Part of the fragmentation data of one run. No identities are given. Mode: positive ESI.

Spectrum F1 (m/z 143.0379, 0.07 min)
54.9953|1; 56.0488|2; 56.9646|8; 60.9863|100
62.9284|18; 62.9912|2; 64.9260|5; 70.0125|1
78.9972|14; 79.0190|1; 84.9588|2; 88.9923|12
100.0747|4; 102.0129|33; 103.0175|1; 103.9552|10
104.0108|3; 105.9537|2; 120.0236|3; 121.9665|4
131.9613|5; 133.9601|1

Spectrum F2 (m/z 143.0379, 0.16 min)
56.9639|8; 58.9605|1; 60.9864|100; 62.9284|17
62.9799|1; 64.9273|3; 78.9970|8; 79.0169|4
88.9930|9; 102.0132|33; 103.0170|3; 103.0506|1
103.9561|4; 104.0093|3; 105.9544|2; 120.0240|4
122.0196|2; 128.1070|1; 131.9622|4

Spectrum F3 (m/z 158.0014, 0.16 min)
58.0722|10; 58.9599|4; 59.0061|15; 60.9860|5
63.0009|3; 70.0237|2; 72.0808|4; 72.9865|7
84.9591|3; 94.0408|2; 96.0796|4; 97.9687|22
102.0135|100; 102.9558|4; 103.0092|3; 106.9886|2
120.0221|26; 121.0178|4; 121.0507|40; 123.0723|3
131.1089|2; 138.0338|10

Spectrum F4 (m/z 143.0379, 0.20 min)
56.9640|6; 60.9862|100; 62.9287|16; 62.9817|1
62.9905|1; 64.9274|6; 70.0121|2; 78.9964|13
79.0175|2; 84.9600|2; 88.9925|13; 102.0130|37
103.0176|1; 103.9559|4; 104.0086|3; 120.0238|6
131.9590|1

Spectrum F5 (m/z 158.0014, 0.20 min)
56.9397|4; 57.0259|5; 59.0083|5; 60.9856|6
63.0009|4; 72.9344|2; 72.9845|3; 84.0035|2
84.9593|6; 88.9819|1; 100.9321|3; 101.0279|1
102.0132|100; 105.0698|3; 119.0823|1; 120.0235|36
121.0521|13; 128.9348|5; 138.0310|4; 142.0603|5
143.0415|2; 143.0715|2

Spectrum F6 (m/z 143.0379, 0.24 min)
56.9639|8; 60.9864|100; 62.9287|15; 62.9819|3
62.9911|1; 64.9268|2; 70.0118|2; 78.9973|15
84.9591|2; 88.0227|1; 88.9919|15; 102.0130|32
103.9552|5; 104.0078|3; 105.9540|1; 120.0238|5
121.9664|2; 131.9624|4

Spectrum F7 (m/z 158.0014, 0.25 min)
56.9424|7; 56.9658|6; 59.0074|4; 63.0038|8
72.0804|16; 77.0378|11; 79.0563|4; 80.9747|3
88.9814|5; 94.0374|6; 102.0128|100; 103.0073|8
103.0450|6; 106.9885|5; 116.9757|5; 119.9565|4
120.0226|20; 121.0254|4; 121.0515|40; 130.0755|5
138.0349|6; 146.0860|4

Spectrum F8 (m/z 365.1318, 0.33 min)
69.0696|14; 76.0731|11; 84.9592|16; 89.0603|14
95.0829|14; 116.1026|30; 163.1468|12; 185.9741|11
201.8511|12; 210.9433|15; 212.9313|17; 226.8719|28
239.0215|11; 249.8125|10; 259.8661|14; 261.9095|12
267.8845|15; 278.9509|21; 297.9447|13; 324.3283|10
330.1685|15; 365.1357|100

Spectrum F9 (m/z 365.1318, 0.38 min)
59.0589|8; 74.0968|14; 84.9592|3; 116.0523|3
125.9855|5; 171.1140|5; 184.0795|3; 197.8921|9
226.8712|13; 236.8562|5; 243.1001|10; 256.8990|3
264.0537|3; 264.9000|3; 266.8841|30; 272.9420|9
284.8987|4; 286.8616|3; 303.8929|10; 306.8649|7
306.9192|6; 365.1367|100

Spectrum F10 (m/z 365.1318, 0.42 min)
74.0963|4; 88.0746|3; 106.9920|5; 145.0257|6
180.8669|7; 216.8987|4; 226.8718|2; 236.8464|9
238.8893|5; 243.0998|6; 266.8842|18; 267.8989|9
278.8899|12; 279.8914|3; 280.9203|5; 284.8925|7
286.8919|8; 307.8890|4; 327.1601|3; 327.2289|3
340.2366|9; 365.1356|100

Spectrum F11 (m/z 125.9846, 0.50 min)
58.0666|33; 60.9870|45; 68.9944|46; 70.0644|85
74.0962|46; 84.9592|77; 86.0075|46; 86.0171|39
86.0974|100; 96.0087|34; 106.9635|14; 111.9679|62
113.9639|30; 120.9686|77; 122.9648|98

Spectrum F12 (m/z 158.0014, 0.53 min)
56.9425|19; 56.9659|10; 60.0432|10; 72.9369|36
72.9876|3; 78.9980|3; 84.9593|11; 88.9820|25
93.0579|14; 97.9672|39; 102.0129|100; 103.0077|14
105.0677|3; 114.0476|2; 115.0509|10; 116.9758|19
120.0237|10; 121.0504|82; 123.1414|11; 126.9409|12
138.0317|3; 143.1213|3

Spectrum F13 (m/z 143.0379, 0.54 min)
56.9639|8; 60.9860|100; 61.0064|5; 62.9292|11
64.9279|2; 70.0115|2; 78.9971|9; 79.0183|2
84.9597|5; 87.0041|2; 88.0226|2; 88.9921|14
97.0071|3; 102.0130|26; 103.0148|3; 103.9559|7
104.0082|3; 120.0237|7; 133.9600|1

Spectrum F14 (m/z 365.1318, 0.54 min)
105.0346|4; 147.0434|5; 151.1495|5; 185.0375|15
185.1172|6; 192.8643|11; 203.8628|7; 218.1278|8
237.8948|5; 243.0990|11; 261.8435|8; 266.8804|25
268.8810|10; 268.9200|14; 273.8524|7; 283.8712|5
291.3054|6; 298.9001|13; 326.2852|6; 326.3427|14
349.2994|7; 365.1350|100

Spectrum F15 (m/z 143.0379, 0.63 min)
56.9641|10; 60.9561|2; 60.9862|100; 62.9286|7
62.9821|5; 64.9274|2; 78.9964|11; 79.0192|3
84.9596|9; 88.9924|12; 102.0128|29; 103.9540|1
104.0097|3; 120.0239|9; 121.9666|1; 131.9597|1

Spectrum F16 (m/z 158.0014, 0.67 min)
56.9424|5; 56.9659|7; 58.0276|7; 60.9843|13
63.0012|6; 72.0807|15; 72.9905|17; 84.9594|39
94.0386|9; 96.9730|7; 97.9694|19; 98.9837|22
102.0128|72; 103.0080|22; 113.9634|18; 116.9757|12
118.0444|5; 120.0235|66; 121.0502|100; 124.8967|6
129.0722|10; 142.9600|9

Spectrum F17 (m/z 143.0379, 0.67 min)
56.9642|18; 60.0003|1; 60.9861|100; 61.0062|3
61.9273|2; 62.9284|7; 70.0124|6; 78.9968|15
84.9595|7; 87.0622|2; 88.0246|1; 88.9927|12
102.0133|37; 103.0157|4; 103.0530|2; 103.9552|3
104.0084|4; 105.9540|3; 120.0236|2; 121.9630|1
131.9630|2

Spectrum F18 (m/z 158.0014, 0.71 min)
54.9465|8; 56.9423|23; 56.9633|11; 58.9607|33
60.9870|11; 63.0011|20; 72.0787|18; 72.9872|38
73.0289|5; 79.0533|13; 84.9592|46; 91.1108|5
96.0768|32; 97.9687|12; 100.9895|18; 102.0120|100
105.0699|5; 116.0615|6; 116.9791|7; 120.0238|46
121.0509|26

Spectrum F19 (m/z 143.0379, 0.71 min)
56.9643|13; 60.9568|3; 60.9861|100; 62.9293|11
62.9827|2; 64.9273|5; 68.0108|2; 70.0128|3
72.0083|1; 78.9970|10; 79.0171|7; 84.9599|4
88.0229|5; 88.9927|9; 97.0070|1; 102.0131|36
103.9565|5; 105.9546|2; 118.9957|3; 120.0244|5
122.0190|4; 131.9613|2

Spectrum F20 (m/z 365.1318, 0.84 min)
74.0956|12; 98.9850|14; 127.0147|3; 151.0734|10
243.0997|10; 249.8668|9; 251.9145|3; 258.8788|6
263.8932|6; 266.8840|35; 269.3115|3; 282.7839|4
284.8922|7; 286.9028|7; 297.8112|4; 299.9644|4
301.8832|6; 302.8993|4; 307.8589|6; 324.3397|5
337.1923|4; 365.1356|100

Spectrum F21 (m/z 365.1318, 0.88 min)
74.0965|12; 98.9852|9; 127.0167|3; 137.9636|5
145.0089|4; 154.0557|5; 165.0945|4; 208.8601|6
215.9018|9; 236.8589|12; 243.1024|7; 252.2211|8
260.8793|3; 262.8386|4; 265.8501|4; 266.8810|17
267.8975|12; 287.8914|16; 306.9124|4; 310.8191|3
350.8770|6; 365.1357|100

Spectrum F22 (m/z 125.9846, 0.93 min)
53.9387|42; 58.0646|100; 67.9366|10; 67.9964|48
72.9356|18; 77.0014|4; 84.9592|81; 85.0511|63
86.0084|63; 93.0566|9; 106.9606|47; 109.9439|25

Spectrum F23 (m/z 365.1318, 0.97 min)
71.0842|7; 76.0742|2; 98.9813|7; 155.0486|5
164.9973|4; 198.8890|8; 213.8876|5; 224.8965|5
236.8313|9; 240.8519|4; 243.0995|5; 260.8812|3
266.8791|6; 280.8635|12; 286.8494|7; 286.8935|5
301.8629|2; 308.9085|5; 323.3389|3; 325.9292|4
326.9597|4; 365.1350|100

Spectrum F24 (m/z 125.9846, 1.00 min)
56.9671|6; 58.0644|47; 70.0642|13; 70.9378|3
79.9408|32; 85.0483|40; 85.1219|3; 86.0084|21
95.0120|100; 112.0998|21; 122.9634|24

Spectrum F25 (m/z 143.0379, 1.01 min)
56.9640|16; 58.0638|2; 60.9864|100; 61.0068|7
62.9284|4; 62.9817|2; 64.9262|2; 70.0123|8
74.0961|1; 78.9974|10; 79.0185|4; 84.9593|7
88.0226|2; 88.9919|12; 97.0070|2; 98.0965|2
102.0132|32; 103.9558|6; 104.0096|6; 105.9508|1
120.0235|2; 122.0199|1

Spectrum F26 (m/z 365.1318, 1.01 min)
57.0676|13; 72.0896|12; 74.0986|9; 105.0318|6
114.9692|6; 163.0769|16; 200.9040|7; 203.0507|10
204.0567|12; 236.8559|7; 242.8642|9; 244.8867|7
265.8735|14; 266.8819|13; 267.3336|7; 273.0171|7
282.8945|14; 284.8921|9; 288.8698|10; 296.8151|8
326.2100|8; 365.1372|100

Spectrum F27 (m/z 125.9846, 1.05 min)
56.9632|28; 56.9867|20; 57.0681|19; 58.0643|69
60.9869|12; 72.9365|15; 77.9996|37; 78.0117|5
82.0468|22; 84.9590|100; 85.0515|24; 86.0071|50
86.0958|51; 86.9557|38; 88.0745|13; 97.9522|28
99.9465|13; 100.0813|15; 104.8920|8; 120.9679|16

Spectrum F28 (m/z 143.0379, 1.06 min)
50.0000|2; 56.9641|15; 60.9864|100; 61.0067|2
62.9285|15; 63.0037|2; 70.0102|2; 77.9052|1
78.9968|14; 79.0181|2; 84.9593|9; 86.9912|5
88.9919|11; 89.9876|2; 97.0070|4; 100.0746|2
102.0130|39; 104.0145|2; 105.9540|2; 120.0223|4
122.0197|2; 131.9628|2

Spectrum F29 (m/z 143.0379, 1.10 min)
56.9640|25; 58.0643|3; 60.9865|100; 61.0083|5
61.9920|2; 62.9293|7; 62.9825|3; 64.9285|2
70.0123|4; 74.9748|2; 78.9962|10; 79.0180|5
84.9596|11; 85.9627|1; 88.9922|14; 102.0132|36
103.9566|5; 104.0091|3; 104.9070|1; 120.0244|5
128.1041|2; 131.9669|1

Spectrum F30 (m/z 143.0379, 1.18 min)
56.9641|12; 58.0653|3; 60.9861|100; 61.0068|9
62.9287|10; 70.0125|3; 78.9969|9; 79.0175|3
84.9594|10; 88.0226|2; 88.9922|15; 97.0069|3
100.0745|1; 102.0132|22; 103.9565|3; 104.0097|4
120.0238|6; 122.9649|2; 131.9620|3

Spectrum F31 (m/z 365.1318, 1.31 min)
59.0589|10; 72.0793|14; 98.9845|9; 116.1083|6
137.0947|8; 183.0771|12; 214.8889|10; 214.9192|4
220.8877|6; 236.8508|4; 244.1032|11; 257.8971|3
260.8809|5; 264.8883|7; 266.8944|5; 267.8865|4
275.8920|6; 288.8737|4; 297.1013|6; 309.1700|3
324.8960|4; 365.1357|100

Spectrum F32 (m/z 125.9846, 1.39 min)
55.0515|23; 67.9943|40; 70.9905|14; 77.0347|24
81.9999|13; 85.0490|100; 86.0981|71; 88.0740|15
88.9819|11; 100.0779|12; 110.0599|9; 112.1000|12

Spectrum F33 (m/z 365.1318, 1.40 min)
59.0599|14; 69.0724|5; 84.9591|6; 127.0143|14
198.1938|3; 200.9823|4; 222.8647|5; 235.8713|5
236.8988|4; 244.8988|4; 247.0390|5; 253.8880|3
260.8519|5; 266.8835|11; 267.8837|2; 272.8687|5
284.8981|4; 285.8927|9; 291.1711|9; 301.8624|8
349.9194|4; 365.1350|100

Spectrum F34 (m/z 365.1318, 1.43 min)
74.0982|3; 84.9584|9; 98.9835|5; 109.1010|11
127.0148|26; 146.0318|2; 163.0773|6; 196.9897|5
215.9123|6; 226.8671|8; 242.8787|21; 243.0995|7
243.8978|3; 254.8573|8; 260.8795|5; 267.8839|6
306.1140|3; 306.9129|5; 326.9716|13; 329.0882|9
340.0087|21; 365.1365|100

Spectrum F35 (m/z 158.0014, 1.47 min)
56.9404|43; 59.9280|13; 72.0856|5; 72.9866|32
76.9316|11; 78.9979|9; 84.9593|97; 97.9673|11
98.9710|15; 99.9673|5; 100.9305|5; 101.9473|11
102.0135|100; 102.0343|4; 102.0907|46; 102.9687|14
106.9955|11; 120.0237|32; 121.0174|12; 121.0499|59
138.0355|4; 143.0379|23

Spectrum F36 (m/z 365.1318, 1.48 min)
74.0958|14; 85.9656|12; 98.9848|8; 99.1148|11
155.0463|5; 203.0514|11; 236.8560|12; 240.9388|3
244.1010|13; 247.8600|23; 256.8953|4; 260.8363|4
266.8833|33; 284.8984|7; 292.3267|7; 293.8920|3
303.9052|7; 308.8552|13; 308.9085|23; 326.2227|5
349.1440|9; 365.1360|100

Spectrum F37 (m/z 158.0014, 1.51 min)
56.9407|29; 58.0326|6; 60.9568|19; 63.0009|9
72.0796|6; 72.9846|31; 73.9896|6; 74.9526|10
84.9593|75; 94.0407|26; 98.9848|14; 100.0745|22
102.0136|100; 103.0102|6; 106.9955|9; 113.9643|9
116.0615|15; 116.9747|14; 120.0273|15; 121.0518|68
128.0610|37; 142.0727|16

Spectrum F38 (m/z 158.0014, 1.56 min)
56.9657|13; 60.0459|17; 63.0011|27; 70.0643|10
72.9875|4; 78.9983|23; 84.9594|20; 91.0561|14
94.0393|36; 97.9693|54; 98.9816|35; 102.0133|41
103.0060|5; 116.9762|10; 120.0237|18; 121.0215|8
121.0508|100; 122.9611|11; 130.0717|13

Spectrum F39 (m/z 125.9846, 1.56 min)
68.0250|100; 72.0427|45; 80.9718|60; 84.0848|46
84.9619|61; 86.0074|72; 86.0941|38; 87.1026|11
98.9848|68; 102.0483|29; 122.9611|44

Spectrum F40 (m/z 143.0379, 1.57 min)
56.9638|18; 60.9862|100; 61.0065|4; 62.9288|14
62.9818|5; 62.9903|2; 64.9762|2; 70.0123|4
70.0658|2; 72.0801|2; 78.9969|14; 79.0195|5
84.9595|10; 88.9925|14; 90.0187|2; 102.0134|31
103.0154|2; 103.9552|5; 104.0099|3; 105.9545|3
120.0230|4; 131.9630|2

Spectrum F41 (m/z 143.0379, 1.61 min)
56.9640|19; 60.9573|4; 60.9862|100; 61.0069|3
61.9600|1; 62.9293|15; 62.9900|2; 70.0124|5
72.0808|2; 78.9967|13; 79.0183|2; 81.0019|2
84.9595|6; 88.0258|2; 88.9920|10; 102.0130|38
103.0148|2; 103.9550|5; 117.0018|1; 120.0237|3
121.9665|3; 131.9590|1

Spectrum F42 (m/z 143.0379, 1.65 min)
56.9643|17; 58.0643|3; 60.9863|100; 61.0068|3
62.9277|7; 62.9828|5; 67.9338|2; 68.0109|3
69.0006|3; 70.0119|6; 75.0095|1; 78.9974|11
79.0164|2; 84.9592|4; 88.9924|17; 97.0070|2
102.0130|33; 102.1271|2; 103.0178|1; 104.0090|7
120.0208|5; 131.9632|3

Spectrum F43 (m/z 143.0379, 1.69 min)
56.9642|21; 60.9861|100; 61.0063|5; 62.9283|5
62.9835|1; 64.9277|2; 70.0122|2; 78.9969|8
79.0167|1; 84.9596|7; 88.9922|23; 100.0739|2
102.0132|37; 103.0146|3; 103.0528|1; 103.9538|6
104.0096|1; 105.0699|1; 105.9522|1; 108.9603|2
120.0234|11; 129.1095|2

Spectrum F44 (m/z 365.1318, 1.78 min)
55.0195|3; 74.0957|19; 98.9847|3; 163.0747|6
173.0001|11; 185.0419|7; 191.0106|3; 203.0510|9
226.8716|10; 229.9552|17; 233.8578|1; 243.0994|5
244.9077|5; 252.8747|2; 254.8680|4; 256.8987|3
266.8853|4; 287.2995|2; 291.0816|2; 324.3274|10
363.0963|1; 365.1355|100

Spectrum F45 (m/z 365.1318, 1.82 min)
74.0962|12; 98.9848|9; 127.0148|10; 197.8972|4
235.8739|4; 239.0265|9; 241.0315|6; 242.9057|4
243.0967|10; 244.1031|4; 257.8753|4; 260.8810|5
265.9075|6; 266.8836|4; 268.8806|7; 269.8925|4
281.1126|3; 298.8998|7; 306.9131|3; 325.1373|4
327.2286|3; 365.1353|100

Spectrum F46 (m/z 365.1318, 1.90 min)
59.0592|13; 74.0962|15; 74.9377|4; 98.9848|6
118.0890|1; 145.0264|2; 155.0464|6; 163.0747|4
185.0421|1; 226.8770|4; 243.0954|3; 266.8838|12
268.8865|3; 284.8893|5; 290.9352|3; 341.8277|5
365.1367|100

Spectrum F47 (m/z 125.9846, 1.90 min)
53.0365|31; 58.0669|31; 60.9869|25; 70.9379|18
74.9976|57; 77.9996|15; 82.9953|39; 84.9592|18
86.0042|100; 86.0587|28; 87.0042|27; 92.0499|34
95.9511|36

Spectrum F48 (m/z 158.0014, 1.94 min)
56.9423|5; 56.9632|20; 60.0796|7; 60.9866|17
72.0807|29; 72.9877|41; 73.0317|1; 78.9980|39
80.9736|11; 84.9586|60; 96.9728|8; 98.9392|14
102.0123|90; 102.0828|6; 103.0072|12; 106.9883|16
110.0200|27; 121.0491|100; 131.0828|45; 138.0340|16
141.0684|3; 144.0945|8

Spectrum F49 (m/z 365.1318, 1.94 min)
59.0588|5; 74.0952|6; 105.0308|6; 126.1241|6
127.0130|12; 155.0505|3; 172.9960|7; 197.1828|15
197.9797|7; 202.8930|6; 226.9027|6; 244.1029|4
249.0694|3; 260.8755|15; 266.8833|4; 267.8784|28
278.8854|5; 286.7563|3; 302.8628|6; 306.9128|8
306.9249|3; 365.1344|100

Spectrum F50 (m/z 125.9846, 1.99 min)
55.9348|22; 57.0702|100; 58.0643|56; 68.9328|13
77.0014|14; 77.9976|39; 84.0820|35; 86.0074|32
86.0971|63; 89.9366|8; 90.9471|38; 92.0502|20
113.9632|20

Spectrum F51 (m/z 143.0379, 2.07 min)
56.9641|20; 60.9863|100; 62.9286|6; 64.9250|1
67.9708|2; 70.0122|6; 73.0102|2; 78.9974|14
79.0174|7; 80.0193|3; 84.9597|4; 88.0228|9
88.9932|11; 90.9889|3; 100.0745|2; 102.0131|37
103.0171|2; 104.0079|5; 105.0698|2; 120.0237|4
121.9664|2; 131.9628|2

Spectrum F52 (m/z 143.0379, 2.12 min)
56.9645|24; 60.9573|3; 60.9863|100; 61.0069|5
62.9291|11; 62.9901|6; 71.0104|1; 78.9962|17
79.0175|4; 80.0183|3; 84.9584|5; 88.0233|4
88.9923|24; 97.0070|5; 97.0306|3; 102.0131|32
103.9569|6; 104.0165|1; 120.0235|13; 122.0200|2
131.9590|3; 131.9788|1

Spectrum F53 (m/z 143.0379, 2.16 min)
56.9637|18; 60.9862|100; 61.0068|9; 62.9284|9
62.9902|3; 64.9278|2; 68.9778|2; 70.0124|6
71.0105|2; 78.9965|12; 79.0170|13; 84.9589|9
88.0233|3; 88.9924|13; 90.0187|2; 97.0070|3
100.0770|1; 102.0131|44; 103.9550|3; 104.0093|6
120.0236|2; 121.9669|5

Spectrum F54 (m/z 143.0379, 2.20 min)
56.9636|9; 60.9861|100; 61.0872|1; 62.9285|5
62.9817|1; 64.9263|4; 66.0186|2; 70.0123|3
77.0165|2; 78.9964|12; 79.0177|8; 84.9594|13
85.9369|2; 88.0227|2; 88.9925|7; 89.0244|3
97.0076|5; 102.0132|37; 102.9721|3; 104.0090|3
120.0235|9; 128.1077|2

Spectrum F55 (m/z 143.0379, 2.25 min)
56.9637|19; 59.0073|2; 59.0562|2; 60.9860|100
61.0064|4; 61.0436|3; 62.9277|7; 78.9966|13
79.0167|3; 84.9593|13; 88.0229|6; 88.9924|8
90.9887|2; 97.0069|5; 102.0125|20; 103.0145|3
103.9565|3; 104.0063|5; 105.9540|3; 120.0209|4
129.1115|3; 132.9576|3

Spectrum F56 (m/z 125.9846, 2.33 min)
58.0643|100; 70.9433|15; 77.0014|25; 81.9998|19
84.9593|100; 85.0515|65; 86.0041|9; 86.0972|56
93.9572|81; 98.9813|55; 100.0745|26; 111.9647|55

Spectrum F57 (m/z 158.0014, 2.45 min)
56.9427|33; 64.9753|9; 72.9848|19; 78.0121|15
78.9979|7; 82.0531|11; 84.9596|41; 91.0546|9
94.0421|13; 97.9681|29; 100.9304|6; 102.0132|100
115.9051|4; 116.9757|32; 120.0230|26; 121.0514|77
138.0352|16; 146.0732|7

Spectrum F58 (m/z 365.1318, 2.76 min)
95.0828|6; 112.0522|8; 145.0070|11; 185.0442|6
203.0536|29; 205.0306|21; 205.9523|10; 208.0162|6
229.0279|16; 243.0999|15; 247.0408|15; 259.0363|6
271.0390|10; 283.0401|7; 289.0487|10; 317.0845|7
327.1974|6; 331.0605|9; 347.0945|100; 348.0959|16
349.0677|12; 365.1355|60

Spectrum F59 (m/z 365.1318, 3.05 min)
74.0962|5; 82.0721|12; 127.0149|4; 140.0684|100
141.0727|7; 144.9807|6; 169.1545|4; 173.0563|4
184.0606|4; 185.0421|20; 187.0447|6; 203.0516|28
203.1061|4; 204.9913|7; 226.8722|5; 244.1034|4
247.0338|8; 254.8696|4; 287.0143|4; 289.0493|9
308.0708|4; 365.1357|53

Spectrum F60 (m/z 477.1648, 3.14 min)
118.0849|10; 134.0326|100; 140.0691|15; 186.0920|4
219.1034|5; 225.0026|4; 242.9973|3; 250.0806|60
251.0763|5; 252.8097|3; 265.9639|7; 283.9135|14
302.8471|4; 312.2347|4; 333.0762|6; 352.3616|4
353.9920|5; 361.4319|8; 363.0112|7; 373.7918|6
404.0580|5; 422.0156|3

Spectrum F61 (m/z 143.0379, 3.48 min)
50.0000|1; 54.8939|1; 56.9642|16; 57.0686|2
59.0536|2; 60.9862|100; 61.0086|1; 62.9818|2
70.0115|5; 72.0435|4; 72.0816|2; 78.9966|8
79.0177|9; 84.9593|10; 86.0971|3; 88.0228|5
88.9922|6; 97.0070|2; 102.0131|25; 103.9574|2
120.0238|5; 131.0789|2

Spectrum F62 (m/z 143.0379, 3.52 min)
56.9642|24; 60.9862|100; 61.0063|3; 62.9298|2
62.9818|3; 66.0328|3; 69.0323|3; 70.0123|10
73.0525|2; 74.0042|1; 78.9964|27; 84.0789|4
84.9595|11; 86.0967|3; 88.0235|6; 88.9920|8
100.0750|3; 102.0128|37; 105.0128|2; 120.0236|2
128.1080|2; 131.9590|2

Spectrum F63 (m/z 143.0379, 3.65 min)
56.9639|24; 60.9862|100; 61.0078|3; 61.0275|1
62.9293|2; 62.9887|3; 68.0107|3; 70.0124|8
78.9975|17; 79.0174|2; 84.9591|11; 88.0230|6
88.9933|2; 91.0019|2; 100.0746|5; 102.0131|32
103.9552|2; 104.0116|2; 120.0235|7; 122.0206|2
128.1079|3; 133.9594|2

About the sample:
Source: Streptomyces sp.
Material: culture broth
Strain: CBMAI 2043
Medium: GYM
Project: Endophytic Streptomyces sp. CBMAI 2043
Repository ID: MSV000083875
